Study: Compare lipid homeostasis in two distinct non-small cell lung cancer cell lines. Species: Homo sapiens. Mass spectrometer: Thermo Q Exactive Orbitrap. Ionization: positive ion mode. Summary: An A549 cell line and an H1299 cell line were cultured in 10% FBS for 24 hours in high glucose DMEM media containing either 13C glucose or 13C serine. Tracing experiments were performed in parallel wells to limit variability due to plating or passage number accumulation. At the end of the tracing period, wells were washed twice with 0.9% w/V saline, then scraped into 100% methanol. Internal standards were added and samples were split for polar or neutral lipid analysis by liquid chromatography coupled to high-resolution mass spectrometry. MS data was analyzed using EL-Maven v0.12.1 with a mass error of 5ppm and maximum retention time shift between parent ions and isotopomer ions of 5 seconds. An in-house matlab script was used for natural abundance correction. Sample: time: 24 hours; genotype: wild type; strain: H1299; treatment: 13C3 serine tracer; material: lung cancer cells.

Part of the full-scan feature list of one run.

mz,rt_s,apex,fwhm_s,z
734.6155,852,6.2e6,5,1
555.5347,853,2.0e6,5,1
537.5242,853,1.6e6,5,1
746.5703,854,1.2e8,6,1
768.5524,854,6.4e6,7,-
605.5507,854,4.6e6,6,1
770.5578,854,2.7e6,6,1
808.6658,854,2.4e6,7,1
876.6500,854,1.6e6,17,1
796.6208,854,2.2e7,6,1
804.5898,854,5.0e6,7,-
826.6319,854,2.7e6,16,1
822.6371,855,3.5e7,7,1
1534.1783,855,1.7e6,4,1
1576.2270,855,8.0e6,6,1
584.5249,856,1.2e7,6,1
805.5934,856,2.9e6,7,1
788.6172,856,6.7e8,7,1
810.5985,856,2.3e7,8,1
796.5849,856,1.3e7,6,1
846.6393,856,2.0e6,7,1
549.4878,857,1.2e7,6,1
946.7194,857,2.7e6,6,-
811.6689,858,1.3e7,8,1
758.6061,858,2.8e6,14,1
772.5862,859,1.2e7,7,1
947.7229,859,1.7e6,5,-
766.5752,859,1.6e6,6,1
954.7243,860,1.9e6,6,1
972.7353,861,1.5e7,6,1
994.7173,861,2.4e6,6,1
814.6324,861,2.1e8,7,1
670.4449,861,3.1e6,6,2
658.5406,862,2.8e6,6,1
836.6143,863,1.2e7,8,1
848.6527,863,6.0e6,6,1
760.6212,863,4.0e6,7,1
754.5752,863,7.3e6,6,1
610.5407,865,1.7e7,7,1
776.6199,865,2.3e6,13,1
575.5036,866,1.1e7,7,1
822.6013,866,5.6e6,8,1
615.4959,866,2.4e6,7,1
914.6642,866,2.3e6,8,1
634.5408,867,1.7e6,5,1
824.6079,868,2.7e6,10,1
799.6692,868,5.3e6,6,1
704.5593,868,1.8e6,6,1
888.6496,868,1.7e6,7,1
886.6303,869,2.8e6,9,1
864.6482,869,3.3e7,17,1
905.8368,869,5.3e6,35,-
684.5565,869,2.7e6,6,1
758.2224,870,4.8e6,5,1
802.5730,870,3.1e6,10,1
780.5909,871,2.2e7,11,1
798.6378,871,6.7e6,8,1
746.6064,872,7.1e6,7,-
890.6642,872,1.5e7,7,1
904.8335,872,8.1e6,36,-
565.5671,875,2.7e7,6,1
730.5752,875,1.8e7,6,1
840.6481,875,1.1e7,11,1
660.5565,875,3.0e6,6,1
803.6359,875,6.1e6,9,1
587.5489,875,2.1e6,7,1
748.6219,877,4.6e7,7,1
603.5722,877,2.1e7,6,1
802.6328,877,1.2e7,9,-
770.6042,877,3.0e6,7,1
598.5408,877,2.3e6,6,1
568.5349,877,1.9e7,5,1
608.5273,877,4.1e6,5,1
563.5037,877,1.9e6,6,1
1136.8046,878,7.6e6,5,1
1158.7864,878,2.7e6,6,1
636.5563,878,2.5e6,11,1
772.6221,878,1.8e7,7,1
766.6561,878,2.1e6,6,1
784.6666,879,5.9e6,7,1
824.6530,880,2.6e7,7,1
756.5908,880,1.9e6,11,1
698.2553,880,2.3e6,5,1
846.6367,880,1.7e6,10,1
804.5912,881,2.2e6,5,1
810.6826,882,2.7e7,6,1
792.6717,882,1.1e7,5,1
828.6478,882,7.2e6,7,1
832.6638,882,6.5e6,6,1
774.6376,885,2.5e7,8,1
822.7549,885,1.0e7,6,1
624.5564,885,1.7e6,7,1
806.6071,886,1.4e7,6,1
787.6695,886,1.4e7,7,1
828.5879,886,1.7e6,6,1
824.6172,888,2.4e6,6,1
609.6312,889,2.4e7,6,1
649.6234,889,3.5e6,6,1
608.6250,889,1.8e6,6,-
626.6356,889,1.7e6,6,-
813.6857,889,6.9e7,7,1
822.7519,889,5.0e7,23,1
627.6418,889,2.4e7,6,1
835.6666,889,5.9e6,7,1
844.7231,889,2.8e6,7,1
848.6532,890,4.7e6,8,1
586.5409,890,1.6e7,6,1
551.5038,891,2.5e7,6,1
790.6331,891,4.3e6,7,1
591.4961,891,4.2e6,6,1
774.6018,893,3.1e6,8,1
866.6639,893,1.2e7,11,1
800.6538,894,2.8e6,15,1
996.7328,895,4.9e6,6,1
956.7401,895,2.8e6,6,1
974.7511,896,1.8e7,6,1
838.6299,897,2.0e6,10,-
816.6484,898,2.5e7,9,1
892.6795,898,7.4e6,8,1
850.6686,898,5.2e6,12,1
612.5564,899,7.1e7,7,1
595.5297,899,5.2e6,7,1
800.6173,899,2.5e6,8,1
617.5113,899,1.4e7,7,1
577.5192,900,5.7e7,6,1
627.5348,900,2.8e6,6,1
798.6825,900,2.3e6,6,1
646.6133,900,4.5e6,6,1
628.6027,900,4.2e6,6,1
823.7581,902,2.5e7,18,1
827.7099,902,3.3e6,18,-
832.2408,903,3.0e6,6,1
828.7134,904,1.8e6,19,1
864.6459,904,2.3e6,8,1
842.6637,905,2.3e7,8,1
824.6173,906,2.2e6,6,1
655.6034,906,3.2e7,6,1
644.5611,906,3.4e6,5,1
660.5585,907,6.0e6,6,1
620.5662,908,4.4e6,6,1
621.5456,908,2.0e6,7,1
638.5730,908,3.8e7,7,1
643.5273,908,6.3e6,7,1
603.5350,909,1.6e7,7,1
801.6852,909,3.7e6,8,1
850.6330,910,2.7e6,6,1
808.6224,912,7.3e6,6,1
688.5879,912,3.8e6,7,1
662.5722,912,2.3e6,6,1
629.5509,914,2.3e6,6,1
870.7400,915,3.8e6,11,-
871.7444,915,3.6e6,11,1
758.6065,915,2.7e6,8,1
906.8492,915,2.0e6,38,-
869.6830,915,1.9e6,16,-
772.2745,917,1.9e6,5,1
868.6798,919,3.6e6,16,-
593.5982,921,1.9e7,6,1
834.6796,921,8.9e6,7,1
615.5800,921,2.0e6,7,1
714.6032,921,1.8e6,8,1
812.6981,922,3.1e7,6,1
794.6873,922,1.1e7,6,1
632.6333,922,1.7e6,6,1
626.5720,923,2.0e6,8,1
631.6034,923,2.9e7,6,1
614.5766,923,1.9e6,6,-
596.5661,924,2.5e7,6,1
636.5584,924,7.0e6,6,1
776.6532,924,4.0e6,8,1
681.6190,925,1.4e7,6,1
664.5917,925,3.2e6,6,1
686.5742,926,2.6e6,6,1
852.6843,926,2.4e6,10,1
800.6535,926,1.6e6,10,-
838.7134,926,1.6e6,6,1
802.6691,931,5.5e6,10,1
746.6083,932,2.5e6,5,1
622.6134,932,2.0e6,6,1
604.6027,933,2.3e6,6,1
837.6823,933,3.7e6,7,1
577.5169,933,2.9e6,6,1
815.7006,934,3.4e7,7,1
537.5241,934,1.1e7,5,1
555.5347,934,8.5e6,6,1
894.6952,934,1.9e6,15,1
655.6727,934,3.4e7,6,1
637.6622,934,3.2e7,6,1
677.6545,934,7.0e6,6,1
654.6666,935,2.7e6,6,-
636.6561,935,2.3e6,6,-
630.6186,936,1.1e7,6,-
632.6252,936,1.1e7,6,1
648.6292,937,1.3e7,6,-
650.6357,937,1.3e7,6,1
649.6325,937,9.6e6,6,-
631.6219,937,8.8e6,6,-
670.6108,937,2.5e6,6,-
672.6174,937,2.3e6,6,1
671.6142,937,1.9e6,6,-
906.2599,939,1.7e6,6,1
614.5719,941,8.2e6,6,1
619.5272,941,2.6e6,6,1
579.5348,941,1.2e7,6,1
581.5504,942,8.1e6,7,1
563.5399,943,6.2e6,7,1
603.5325,943,2.1e6,7,1
828.6488,944,1.7e6,7,1
572.5613,944,1.7e6,6,1
537.5243,944,5.6e6,6,1
700.6814,944,2.5e6,16,1
844.6803,946,7.2e6,12,1
699.6781,946,4.9e6,16,-
853.7254,947,5.3e6,26,1
930.8491,947,2.7e6,50,1
848.7709,949,5.6e7,26,-
640.5878,949,1.4e7,8,1
645.5429,949,3.8e6,8,1
851.7798,949,2.1e6,26,-
849.7738,951,3.4e7,26,1
605.5506,951,9.0e6,8,1
878.6997,951,2.2e6,9,1
922.7866,952,2.4e6,24,-
870.7385,953,3.7e6,12,-
871.7432,953,3.3e6,12,1
598.5771,953,2.6e6,7,1
870.6955,954,1.5e7,11,1
923.7900,954,1.7e6,24,-
852.6481,954,2.8e6,7,1
666.6033,958,5.2e6,7,1
631.5662,959,2.2e6,8,1
657.5820,960,3.0e6,7,1
896.7110,963,2.9e6,20,1
920.7113,967,4.4e6,9,-
921.7147,969,2.7e6,10,-
866.7814,970,1.7e6,12,1
787.7456,975,4.7e6,11,1
785.7396,977,3.1e7,12,1
790.6942,977,3.0e6,12,1
804.6845,980,2.2e6,9,1
830.7003,987,4.2e6,12,1
632.6343,988,1.0e7,6,-
650.6448,988,1.0e7,6,-
652.6513,988,9.6e6,6,1
634.6407,988,9.3e6,6,1
651.6481,988,7.7e6,6,-
633.6375,988,7.5e6,6,-
672.6265,988,2.1e6,6,-
674.6329,988,2.0e6,6,1
874.7866,993,2.6e7,31,1
565.5556,993,4.8e6,6,1
583.5661,993,4.5e6,6,1
830.6647,995,2.3e6,8,1
879.7414,998,2.4e6,31,1
642.6034,1000,1.6e6,7,1
607.5663,1002,3.2e6,7,1
846.6957,1002,1.9e6,10,-
898.7860,1002,1.7e6,24,1
565.5558,1006,2.1e6,7,1
872.7116,1008,6.7e6,17,1
898.7267,1014,1.1e7,12,1
924.8022,1016,1.9e6,25,-
841.8023,1023,3.1e7,17,-
843.8083,1023,5.6e6,16,-
846.7569,1023,2.9e6,17,-
842.8052,1026,1.8e7,17,-
922.7269,1026,2.0e6,10,1
847.7603,1026,1.7e6,15,-
725.6941,1035,2.9e6,17,1
836.7713,1037,4.2e6,22,1
768.7083,1043,2.2e6,12,1
699.5963,1050,3.9e6,7,1
880.7189,1055,1.8e6,13,1
1427.9980,1061,1.7e6,11,1
794.7238,1077,2.6e6,14,1
901.8050,1077,2.0e6,56,-
900.7437,1085,4.8e6,15,1
673.5894,1085,2.2e6,22,-
898.7716,1086,7.5e6,13,1
862.7866,1086,5.8e6,29,1
900.8012,1086,3.1e6,46,-
668.6342,1086,3.1e6,21,1
926.7578,1088,1.8e6,16,-
867.8175,1106,2.1e7,16,1
872.7722,1106,2.0e6,16,-
847.8301,1108,1.9e6,17,1
851.8436,1108,1.6e6,16,1
820.7395,1110,3.1e6,17,1
1092.8886,1119,1.9e6,282,1
898.7708,1131,5.6e6,13,1
824.7710,1132,1.5e7,19,1
893.8337,1136,1.4e7,18,1
888.8027,1136,2.2e6,37,-
744.6659,1149,2.1e6,19,-
714.6187,1169,3.3e6,13,1
818.7258,1169,3.2e6,13,-
813.7710,1171,3.1e7,13,1
819.7290,1172,1.7e6,14,-
850.7868,1177,4.3e7,16,1
855.7412,1179,4.5e6,17,1
